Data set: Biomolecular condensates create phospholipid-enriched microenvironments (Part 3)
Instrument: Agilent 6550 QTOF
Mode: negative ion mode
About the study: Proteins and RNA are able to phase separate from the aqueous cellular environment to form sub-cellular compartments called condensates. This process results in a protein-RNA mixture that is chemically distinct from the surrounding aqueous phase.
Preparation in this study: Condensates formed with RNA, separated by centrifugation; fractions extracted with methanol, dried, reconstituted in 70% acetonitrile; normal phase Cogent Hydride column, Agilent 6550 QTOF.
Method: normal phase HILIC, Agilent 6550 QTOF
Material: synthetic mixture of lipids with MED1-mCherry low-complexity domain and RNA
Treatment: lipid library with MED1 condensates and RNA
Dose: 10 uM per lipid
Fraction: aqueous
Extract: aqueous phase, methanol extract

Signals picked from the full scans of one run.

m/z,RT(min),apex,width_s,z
694.827,23.04,1.5e4,40,-
603.867,23.04,1.5e4,41,-
667.832,23.04,1.3e4,34,-
797.802,23.04,1.2e4,23,-
438.881,23.04,9.7e3,21,-
707.841,23.04,9.5e3,12,-
605.347,23.04,9.3e3,8,-
488.877,23.04,9.2e3,12,-
301.932,23.06,3.6e4,136,-
693.828,23.06,2.0e4,65,-
605.861,23.06,1.4e4,38,-
287.954,23.06,1.3e4,51,-
511.912,23.06,1.1e4,31,-
613.852,23.06,8.5e3,14,-
397.867,23.06,8.3e3,15,-
486.053,23.06,8.3e3,14,-
601.871,23.07,2.3e4,77,-
375.903,23.07,1.2e4,32,-
795.804,23.09,1.7e4,52,-
331.918,23.09,9.4e3,25,-
422.952,23.09,8.8e3,11,-
252.015,23.09,8.8e3,12,-
274.935,23.11,3.4e4,173,-
426.897,23.11,9.6e3,9,-
363.933,23.12,2.5e4,123,-
248.939,23.12,2.2e4,105,-
456.000,23.12,2.0e4,79,-
706.842,23.12,1.3e4,36,-
437.931,23.12,1.2e4,42,-
439.924,23.12,9.8e3,12,-
510.877,23.12,9.6e3,21,-
662.836,23.12,7.6e3,9,-
198.955,23.14,3.4e4,314,-
232.979,23.14,2.6e4,139,-
406.902,23.14,2.4e4,85,-
332.915,23.14,1.6e4,76,-
496.901,23.14,1.2e4,32,-
575.874,23.14,9.0e3,14,-
616.878,23.14,7.9e3,12,-
247.941,23.16,2.5e4,107,-
420.918,23.16,1.3e4,59,-
710.835,23.16,9.3e3,17,-
465.873,23.16,9.0e3,13,-
381.977,23.17,3.5e4,71,-
315.948,23.17,3.2e4,120,-
286.990,23.17,1.3e4,37,-
488.051,23.17,7.9e3,15,-
303.929,23.19,2.0e4,92,-
312.904,23.19,1.7e4,70,-
581.938,23.19,1.1e4,31,-
424.913,23.21,3.0e4,96,-
330.960,23.21,2.1e4,104,-
304.927,23.21,1.6e4,77,-
162.983,23.21,8.6e3,16,-
614.852,23.21,8.2e3,4,-
420.029,23.22,1.9e4,91,-
528.886,23.22,1.4e4,56,-
527.890,23.22,1.1e4,32,-
329.963,23.22,9.4e3,21,-
359.954,23.22,8.5e3,15,-
395.993,23.24,1.2e4,37,-
667.976,23.26,1.0e4,24,-
246.995,23.26,9.5e3,7,-
200.953,23.26,9.2e3,20,-
487.050,23.27,3.3e4,208,-
423.916,23.29,2.0e4,81,-
405.904,23.29,1.6e4,70,-
542.901,23.29,9.9e3,24,-
339.898,23.29,9.8e3,7,-
329.923,23.29,8.8e3,18,-
319.115,23.36,3.5e4,101,-
330.919,23.37,3.2e4,119,-
316.044,23.37,2.9e4,197,-
120.977,23.37,1.0e4,32,-
425.911,23.37,1.0e4,27,-
505.060,23.39,2.1e4,83,-
341.003,23.42,1.7e4,86,-
274.076,23.42,1.2e4,66,-
498.006,23.42,1.0e4,31,-
252.015,23.44,9.1e3,8,-
212.971,23.45,3.7e4,271,-
343.005,23.47,1.4e4,73,-
318.942,23.47,1.1e4,40,-
261.109,23.49,1.9e4,74,-
308.107,23.52,2.0e4,79,-
226.989,23.54,1.8e4,143,-
345.939,23.55,1.5e4,79,-
303.184,23.55,1.3e4,9,-
346.935,23.62,2.1e4,103,-
360.951,23.65,1.4e4,71,-
419.032,23.65,1.2e4,72,-
195.906,23.69,1.5e4,84,-
208.924,23.74,1.0e4,8,-
137.992,23.75,1.7e4,131,-
303.183,23.80,1.3e4,15,-
664.116,23.84,2.6e4,90,-
592.095,23.84,1.3e4,39,-
261.073,23.84,1.2e4,34,-
165.020,23.85,1.5e4,63,-
611.205,23.90,1.8e4,57,-
